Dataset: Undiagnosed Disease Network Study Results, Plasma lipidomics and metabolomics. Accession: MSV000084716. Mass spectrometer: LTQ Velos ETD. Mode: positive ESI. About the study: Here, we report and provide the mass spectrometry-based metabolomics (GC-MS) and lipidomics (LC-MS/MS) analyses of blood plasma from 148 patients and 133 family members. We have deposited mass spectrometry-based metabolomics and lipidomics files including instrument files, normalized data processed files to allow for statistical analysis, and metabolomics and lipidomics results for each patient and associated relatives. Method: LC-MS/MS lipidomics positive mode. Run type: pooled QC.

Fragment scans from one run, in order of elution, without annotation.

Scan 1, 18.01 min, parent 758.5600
184.1126 100
185.0645 24
186.0844 7

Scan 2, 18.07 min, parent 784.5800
184.0757 100
185.0370 18
186.0745 3
724.5879 7
725.5842 7

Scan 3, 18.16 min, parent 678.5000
95.0854 3
97.1009 4
109.1011 5
123.1174 2
133.0862 3
184.0735 25
209.1899 4
210.1936 5
252.2339 2
253.2364 2
291.2294 2
535.4713 10
536.4771 16
537.4787 100
678.5091 3

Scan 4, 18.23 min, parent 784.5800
184.0574 100
185.0523 16
186.0444 2

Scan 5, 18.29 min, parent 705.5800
184.0340 100
185.0325 25
186.0505 9
686.5391 6
687.6111 10

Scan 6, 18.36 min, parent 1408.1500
685.5784 2
686.5938 3
703.6671 95
704.5800 100
705.5270 21
717.5961 4
718.6240 5
886.6801 65
887.6600 89
888.6362 19

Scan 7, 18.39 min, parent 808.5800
184.0768 100
185.0745 17
186.0679 2

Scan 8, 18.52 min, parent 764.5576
184.0408 100
480.4621 3
524.3203 10
623.5853 23
704.6327 4
705.5502 5
734.3438 3

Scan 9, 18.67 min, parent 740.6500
184.0209 100
185.0596 22
186.0714 8
599.6575 12
710.9340 4
721.7737 3
722.7280 13
723.5581 2
740.6573 4

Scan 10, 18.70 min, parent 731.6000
184.0150 100
185.0666 31
186.1583 16
713.7291 17

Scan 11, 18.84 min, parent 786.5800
124.9999 3
184.0735 100
185.0771 43
186.0778 40
187.0812 8
645.4863 5

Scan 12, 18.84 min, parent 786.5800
184.0750 100
185.0658 42
186.0730 39
187.0623 8
645.5953 19
743.5675 24

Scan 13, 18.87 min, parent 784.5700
184.0913 100
185.0676 18
186.0894 4

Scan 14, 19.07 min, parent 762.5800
124.9999 4
184.0735 100
185.0772 43
186.0779 44
187.0813 10

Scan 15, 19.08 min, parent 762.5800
184.0561 100
185.0713 44
186.0563 50
187.0658 12

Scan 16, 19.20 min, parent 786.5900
184.0754 100
185.0528 17
186.1059 3

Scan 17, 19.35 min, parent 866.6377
502.3959 33
504.5186 15
584.4597 10
586.5089 4
601.5812 6
683.6222 2
781.7665 13
806.6670 41
807.6580 12
808.7189 100
823.8502 2
831.7125 3
837.8571 2
848.7720 4

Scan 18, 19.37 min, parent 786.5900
184.1039 100
185.0608 18
186.0570 3

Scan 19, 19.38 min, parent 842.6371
129.9346 5
146.9823 38
164.0267 5
173.8408 5
184.0740 63
215.7896 5
407.4948 6
549.6962 6
637.5168 20
659.2825 6
659.5017 100
783.4988 13
788.2093 5
804.5076 5
810.8250 7

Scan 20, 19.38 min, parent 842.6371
659.5897 11
783.5219 100
784.6821 42
824.7916 2
842.6442 11

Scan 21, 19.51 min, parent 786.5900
184.0988 100
185.0669 17
186.0300 3

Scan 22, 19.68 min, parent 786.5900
184.0728 100
185.0751 19
186.0526 4

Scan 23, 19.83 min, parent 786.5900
184.0846 100
185.0574 18
186.0569 4
743.5211 4
786.5851 8

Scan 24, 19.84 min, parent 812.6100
184.0555 100
185.0501 19
186.0426 3

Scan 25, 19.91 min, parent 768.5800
184.0786 100
185.0508 20
186.0555 6
526.3232 3
527.3682 6
528.3442 3
627.5599 4
709.5686 7

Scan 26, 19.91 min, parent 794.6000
184.0575 100
185.0260 15
186.0470 2
526.3223 3
527.3475 6
553.3798 3
611.5781 4
734.9044 3
735.5792 21

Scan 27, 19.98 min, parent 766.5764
184.0885 41
526.3742 4
625.5453 100
706.5834 20
707.5657 13

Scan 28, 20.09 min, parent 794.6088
184.0610 97
611.5151 13
735.4867 100

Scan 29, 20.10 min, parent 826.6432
184.1366 19
462.3287 21
463.5001 5
464.4559 9
518.5328 5
641.6823 6
648.3666 6
691.1554 9
749.5553 7
764.7268 8
766.5411 9
767.6456 100
768.6403 52
781.1290 6
790.7269 5
791.5437 5
808.6014 12
826.6550 94

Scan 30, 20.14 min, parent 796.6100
184.0959 100
185.0086 16
186.0311 2
612.6119 3
736.6203 19
737.6040 5

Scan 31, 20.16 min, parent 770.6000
184.0350 100
185.0533 22
186.0523 7

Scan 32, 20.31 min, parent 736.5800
184.0691 100
185.0724 26
186.0704 11

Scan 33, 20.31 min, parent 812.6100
184.0112 100
185.0293 19
186.0422 4

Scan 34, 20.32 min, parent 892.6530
490.3963 4
550.2659 2
760.9095 2
761.7450 11
832.6833 5
833.6622 7
834.6725 100
874.8348 4

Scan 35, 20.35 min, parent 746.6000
184.0341 100
185.0363 24
186.0447 8
386.2946 4
605.5399 12
623.5416 6
703.5273 67

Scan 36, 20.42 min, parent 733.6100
184.0735 100
185.0771 26
186.0777 10

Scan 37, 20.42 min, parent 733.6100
184.0954 100
185.0818 31
186.0734 14
715.7861 17

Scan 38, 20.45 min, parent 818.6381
184.1563 21
478.4655 2
506.4158 2
675.3057 2
676.8098 3
677.6693 2
690.3785 4
758.9027 6
759.6347 35
760.6902 100

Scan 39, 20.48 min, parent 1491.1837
731.6532 49
745.6890 3
760.6550 65
774.6661 9
943.6628 100

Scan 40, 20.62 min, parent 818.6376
184.0542 20
504.4235 2
677.0474 2
759.7731 14
760.6618 100
800.9429 2

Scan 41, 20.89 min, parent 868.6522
502.3502 5
504.4869 3
808.7147 6
809.7628 14
810.7513 100

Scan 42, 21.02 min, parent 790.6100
124.9998 4
184.0734 100
185.0770 38
186.0777 40
187.0811 9

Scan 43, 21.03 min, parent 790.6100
184.0476 100
185.0438 37
186.0455 37
187.0732 9

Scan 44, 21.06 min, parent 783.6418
184.0662 100
185.1154 3
723.6129 5
724.5989 15
765.8174 12

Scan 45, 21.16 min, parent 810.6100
124.9999 2
146.9820 11
184.0736 100
185.0772 4
604.5387 4
625.5178 2
626.5212 13
627.5243 5
750.5143 7
751.5172 3

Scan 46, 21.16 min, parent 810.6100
184.0468 51
185.0413 3
626.5797 12
627.6180 4
749.7023 12
750.5771 100
751.5541 40
791.6949 3
792.7723 5

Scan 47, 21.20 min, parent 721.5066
102.1271 3
114.1347 2
167.1279 2
184.0735 100
185.0770 22
186.0784 8
188.7986 2
199.1905 2
240.0436 3
272.9064 2
280.3005 13
281.3032 4
294.7407 2
431.0543 2
467.4437 2
628.9775 2
644.0729 3
685.6898 3

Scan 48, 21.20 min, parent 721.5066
166.2104 3
184.1709 100
185.1447 16
186.0704 7
283.3411 4
575.4596 9
579.6859 4
589.8101 6
591.3973 6
592.3259 3
596.6719 4
597.5847 16
632.3109 4
661.7947 12
663.7678 7
703.1335 8
704.7633 5
713.2036 3

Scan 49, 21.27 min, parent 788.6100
184.0482 100
185.0751 18
186.0522 4
788.6096 5

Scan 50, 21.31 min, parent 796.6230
184.0866 100
613.6334 4
654.6774 9
655.6818 14
737.6076 37

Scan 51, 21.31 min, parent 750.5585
124.9999 3
146.9820 15
184.0736 100
185.0771 22
186.0783 8
361.2758 5
387.2911 2
390.2776 4
603.5321 4
604.5371 4
625.5168 3
626.5195 5
707.5045 2

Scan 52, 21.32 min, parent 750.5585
184.0451 80
185.0622 17
361.3560 14
364.3042 14
390.3235 80
392.3978 12
603.6814 11
604.7827 7
608.5037 6
609.7679 9
625.5698 60
626.5682 100
663.6028 10
706.6896 7
707.6891 24
721.5609 8
729.3723 6
732.7665 20

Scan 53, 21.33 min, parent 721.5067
125.0000 2
184.0736 100
185.0772 28
186.0780 14

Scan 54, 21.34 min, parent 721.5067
184.0747 100
185.1034 36
186.1218 20
479.5797 2
480.4487 5
481.4772 3
482.3328 3
596.8622 3
597.6732 6
703.5204 5

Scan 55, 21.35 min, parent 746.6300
184.0245 100
185.0565 15
186.0435 2
603.6598 9
604.6584 14
605.6277 94
728.7429 12

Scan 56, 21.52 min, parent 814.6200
184.0786 100
185.0607 18
186.0778 3
814.6309 3

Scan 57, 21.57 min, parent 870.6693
184.1704 2
308.1425 2
490.4061 6
491.3798 3
528.4581 5
563.4024 2
810.6490 2
811.7212 16
812.6884 100
834.7260 4
835.7748 3
852.7852 2
853.6116 3

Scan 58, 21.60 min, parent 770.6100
184.0668 91
504.3580 7
629.6265 8
709.6002 10
710.5933 100
711.5799 43

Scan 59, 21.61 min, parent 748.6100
184.0563 100
185.0676 24
186.0513 7

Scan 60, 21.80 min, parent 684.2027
147.0659 8
149.0452 35
207.0328 8
221.0848 45
223.0640 7
225.0434 31
239.0954 15
266.2847 9
266.9998 9
281.0515 19
285.0100 21
299.0623 14
341.0186 100
355.0707 62
359.0290 80
400.9855 19
429.0894 29
475.0031 7

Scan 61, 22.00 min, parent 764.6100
184.0606 100
185.0468 22
186.0192 5

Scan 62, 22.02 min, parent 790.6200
184.0592 100
185.0547 15
186.0552 2
747.5974 7

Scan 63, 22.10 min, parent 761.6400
184.0468 100
185.0526 28
186.0711 11
742.8433 2
743.8242 18

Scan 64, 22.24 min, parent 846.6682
184.0592 5
787.6061 39
788.6836 100
807.9202 2
816.6872 10
833.9560 2
837.2133 3

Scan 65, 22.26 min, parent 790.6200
184.0624 100
185.0343 19
186.0698 3
666.6608 2

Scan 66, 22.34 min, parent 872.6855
184.0193 12
575.5020 2
689.5771 3
690.7533 3
708.7007 3
807.9163 4
812.9321 10
813.6906 31
814.8320 100
833.8398 11
834.8673 6
836.3279 2
837.8706 3
841.6932 6
842.6735 28
853.9459 7
855.0021 11
855.8024 10

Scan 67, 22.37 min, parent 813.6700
184.1048 100
185.0829 20
186.0613 6
794.7699 12
795.7991 14

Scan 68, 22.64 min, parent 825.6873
184.0431 100
184.9990 4
642.5731 2
765.6036 13
766.5974 22
795.4955 8
796.3204 9
807.6879 14
825.6943 13

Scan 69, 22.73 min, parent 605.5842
299.2395 52
346.3113 42
569.6523 3
570.5552 59
586.7280 3
588.5198 100

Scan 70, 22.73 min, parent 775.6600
184.0374 100
185.0491 21
186.0572 4
650.6394 2
756.7161 15
757.7526 9

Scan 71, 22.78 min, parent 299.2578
67.0998 1
83.0826 2
95.1081 4
97.1184 1
109.1095 4
111.1066 2
123.1054 3
125.1373 2
137.1302 2
199.0706 2
207.2194 1
225.2228 12
239.2951 1
243.2548 12
253.1863 1
281.2332 2
299.2622 100

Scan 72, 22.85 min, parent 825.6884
184.0613 100
185.0313 2
765.6924 13
766.6576 26
796.0015 7
796.7192 4
807.7518 21

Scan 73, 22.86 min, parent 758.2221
147.0660 6
149.0451 24
167.0556 3
184.0737 100
221.0849 17
225.0434 10
239.0952 6
281.0515 35
285.0098 5
299.0623 26
326.9667 5
341.0185 26
344.9776 7
355.0706 14
359.0289 20
415.0372 19
429.0891 5
598.5953 5

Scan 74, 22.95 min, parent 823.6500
146.9819 7
184.0736 75
185.0773 7
618.5997 2
638.5850 8
639.5882 23
640.5920 79
763.5813 14
764.5837 100
823.6547 28
